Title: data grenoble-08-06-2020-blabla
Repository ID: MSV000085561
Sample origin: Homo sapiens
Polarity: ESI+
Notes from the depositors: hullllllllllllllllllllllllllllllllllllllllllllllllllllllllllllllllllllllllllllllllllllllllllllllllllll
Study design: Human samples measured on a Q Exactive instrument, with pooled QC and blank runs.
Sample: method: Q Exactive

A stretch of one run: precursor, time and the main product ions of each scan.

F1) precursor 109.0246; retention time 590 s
mz_array = { 70.9437, 74.9996, 77.0030, 78.0007, 86.0084, 87.0060, 95.0138, 96.0113, 98.0154, 109.0245 };
intensity_array = { 2, 4, 10, 3, 100, 57, 16, 10, 10, 5 };

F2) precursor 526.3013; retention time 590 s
mz_array = { 53.0403, 55.0560, 57.0353, 65.0403, 67.0561, 69.0717, 79.0561, 81.0718, 86.0985, 91.0562, 93.0719, 95.0512, 95.0875, 105.0720, 107.0876, 109.1030, 117.0720, 119.0876, 121.1033, 129.0719, 131.0877, 133.1034, 135.1194, 143.0876, 145.1035, 147.1192, 157.1038, 159.1194, 171.1195, 385.2794, 508.2874, 526.3007 };
intensity_array = { 5, 9, 8, 3, 39, 6, 34, 22, 2, 34, 29, 4, 14, 19, 10, 3, 11, 14, 6, 5, 12, 6, 2, 4, 6, 3, 3, 3, 2, 98, 3, 100 };

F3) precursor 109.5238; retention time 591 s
mz_array = { 72.9389, 78.0006, 86.0084, 87.0060, 96.0114 };
intensity_array = { 2, 9, 6, 100, 15 };

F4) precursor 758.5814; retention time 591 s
mz_array = { 60.0826, 71.0748, 86.0984, 98.9863, 104.1091, 125.0020, 184.0764, 758.5809 };
intensity_array = { 8, 4, 35, 3, 3, 24, 100, 60 };

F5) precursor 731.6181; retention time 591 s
mz_array = { 60.0826, 71.0749, 86.0984, 98.9862, 104.1091, 125.0021, 184.0764, 185.0800, 731.6197 };
intensity_array = { 8, 3, 36, 3, 3, 23, 100, 2, 52 };

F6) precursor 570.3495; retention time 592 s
mz_array = { 58.0669, 59.0747, 60.0826, 71.0748, 86.0984, 98.9862, 104.1091, 125.0020, 184.0764, 210.0917, 256.0980, 331.1079, 412.2146, 415.2010, 570.3495 };
intensity_array = { 8, 10, 9, 3, 36, 2, 16, 21, 100, 4, 2, 2, 2, 3, 67 };

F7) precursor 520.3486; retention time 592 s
mz_array = { 60.0826, 71.0748, 86.0984, 98.9863, 104.1091, 125.0020, 184.0764, 520.3480 };
intensity_array = { 8, 3, 36, 3, 4, 22, 100, 60 };

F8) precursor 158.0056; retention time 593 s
mz_array = { 55.9362, 78.9989, 97.0097, 106.9941, 112.1143, 120.0257, 125.0047, 130.0102, 146.9640, 148.0209, 158.0061 };
intensity_array = { 4, 11, 45, 25, 4, 6, 100, 6, 2, 17, 2 };

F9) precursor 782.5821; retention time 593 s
mz_array = { 60.0826, 71.0748, 86.0984, 98.9862, 104.1091, 125.0020, 184.0763, 782.5810 };
intensity_array = { 9, 4, 40, 3, 3, 25, 100, 69 };

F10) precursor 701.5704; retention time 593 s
mz_array = { 60.0826, 71.0748, 86.0984, 98.9862, 104.1091, 125.0020, 184.0763, 701.5696 };
intensity_array = { 8, 3, 35, 2, 3, 22, 100, 57 };

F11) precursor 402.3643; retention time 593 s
mz_array = { 55.0559, 57.0717, 67.0560, 69.0717, 71.0874, 81.0718, 83.0876, 85.1033, 86.0983, 95.0876, 184.0765, 283.2676, 402.3640 };
intensity_array = { 3, 14, 3, 3, 8, 3, 4, 3, 2, 4, 4, 100, 93 };

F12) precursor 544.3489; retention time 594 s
mz_array = { 60.0826, 67.0561, 71.0749, 81.0718, 86.0984, 91.0563, 98.9862, 104.1091, 125.0020, 184.0764, 526.3373, 544.3479 };
intensity_array = { 14, 2, 5, 2, 44, 2, 2, 63, 22, 75, 3, 100 };
